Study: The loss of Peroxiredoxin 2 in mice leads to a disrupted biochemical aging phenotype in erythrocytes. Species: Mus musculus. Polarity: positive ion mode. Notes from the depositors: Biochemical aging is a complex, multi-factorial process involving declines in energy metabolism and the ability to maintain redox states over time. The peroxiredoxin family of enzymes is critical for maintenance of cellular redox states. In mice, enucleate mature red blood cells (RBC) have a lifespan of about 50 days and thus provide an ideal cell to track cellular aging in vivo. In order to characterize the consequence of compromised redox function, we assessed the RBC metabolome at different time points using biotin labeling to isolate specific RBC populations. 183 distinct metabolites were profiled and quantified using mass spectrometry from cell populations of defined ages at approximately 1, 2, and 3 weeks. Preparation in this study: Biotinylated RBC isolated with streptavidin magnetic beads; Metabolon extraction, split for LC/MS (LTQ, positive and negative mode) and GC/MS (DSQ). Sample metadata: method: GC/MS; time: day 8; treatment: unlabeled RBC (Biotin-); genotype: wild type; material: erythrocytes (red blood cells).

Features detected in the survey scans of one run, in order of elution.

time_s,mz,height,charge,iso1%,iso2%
546,96.2,7.0e4,-,-,-
546,299.2,1.4e5,1,28,22
546,74.0,9.8e4,-,-,-
546,72.2,9.7e4,-,-,-
546,146.7,1.3e5,-,-,-
546,133.0,7.5e4,-,-,-
546,193.1,6.1e4,-,-,-
547,208.1,1.3e5,-,-,-
549,206.2,7.0e4,-,-,-
549,209.1,8.0e4,-,-,-
549,86.2,6.9e4,-,-,-
550,188.2,7.0e4,-,-,-
550,116.1,1.8e5,1,15,-
550,132.2,9.0e4,-,-,-
550,231.2,7.9e4,-,-,-
550,131.0,6.4e4,-,-,-
550,132.9,6.3e4,-,-,-
550,71.8,8.7e4,-,-,-
551,76.2,6.2e4,-,-,-
551,149.1,6.5e4,-,-,-
552,193.1,7.0e4,-,-,-
553,341.0,1.3e5,-,-,-
554,69.2,6.4e4,-,-,-
554,133.0,9.3e4,-,-,-
554,72.4,9.9e4,-,-,-
555,281.3,6.3e4,-,-,-
557,191.1,8.3e4,-,-,-
557,167.0,6.3e4,-,-,-
557,96.1,6.6e4,-,-,-
558,86.1,1.1e5,-,-,-
558,133.1,2.1e5,-,-,-
558,104.1,1.8e5,-,-,-
558,77.0,1.6e5,-,-,-
558,78.1,1.6e5,-,-,-
558,71.1,2.4e5,-,-,-
558,65.1,2.2e5,-,-,-
558,105.1,2.1e5,-,-,-
558,57.1,2.0e5,-,-,-
558,55.1,2.0e5,-,-,-
558,103.1,1.2e5,-,-,-
558,117.1,1.0e5,-,-,-
558,119.1,8.6e4,-,-,-
558,217.3,7.2e4,-,-,-
558,70.1,6.5e4,-,-,-
558,89.0,6.2e4,-,-,-
558,69.1,1.2e5,-,-,-
558,79.2,8.8e4,-,-,-
558,56.2,8.7e4,-,-,-
558,72.2,7.0e4,-,-,-
561,206.5,1.4e5,-,-,-
561,276.3,2.7e5,-,-,-
561,117.1,1.2e5,1,15,-
561,220.2,1.1e5,-,-,-
561,71.8,8.4e4,-,-,-
561,261.2,2.9e5,1,19,-
561,145.1,2.1e5,-,-,-
561,128.2,1.5e5,-,-,-
561,165.2,1.4e5,-,-,-
561,291.4,1.4e5,-,-,-
561,275.6,1.3e5,-,-,-
561,189.1,1.2e5,-,-,-
561,290.4,1.1e5,-,-,-
561,76.1,1.0e5,-,-,-
561,133.1,9.7e4,-,-,-
561,119.0,9.2e4,-,-,-
561,55.2,9.1e4,-,-,-
561,129.2,9.0e4,-,-,-
561,131.1,9.0e4,-,-,-
561,142.1,8.5e4,-,-,-
561,149.2,8.5e4,-,-,-
561,91.1,7.5e4,-,-,-
561,161.1,7.3e4,-,-,-
561,273.1,7.1e4,-,-,-
561,274.2,6.7e4,-,-,-
561,106.1,6.3e4,-,-,-
561,289.3,6.3e4,-,-,-
562,105.2,1.5e5,-,-,-
562,205.2,1.1e5,-,-,-
562,146.2,8.6e4,-,-,-
562,160.7,7.5e4,-,-,-
562,190.2,7.1e4,-,-,-
562,177.2,7.0e4,-,-,-
562,204.4,6.3e4,-,-,-
562,219.0,7.6e4,-,-,-
562,95.9,7.0e4,-,-,-
562,281.2,1.1e5,-,-,-
563,147.5,1.0e5,-,-,-
564,206.3,1.0e5,-,-,-
565,191.1,9.1e4,-,-,-
565,155.4,6.2e4,-,-,-
566,281.2,8.3e4,-,-,-
566,83.9,6.9e4,-,-,-
566,74.3,8.4e4,-,-,-
566,86.3,7.0e4,-,-,-
566,96.0,6.6e4,-,-,-
568,260.3,2.0e5,-,-,-
568,128.2,1.2e5,-,-,-
568,217.2,9.1e4,-,-,-
568,129.2,8.1e4,-,-,-
568,261.2,7.1e4,1,24,-
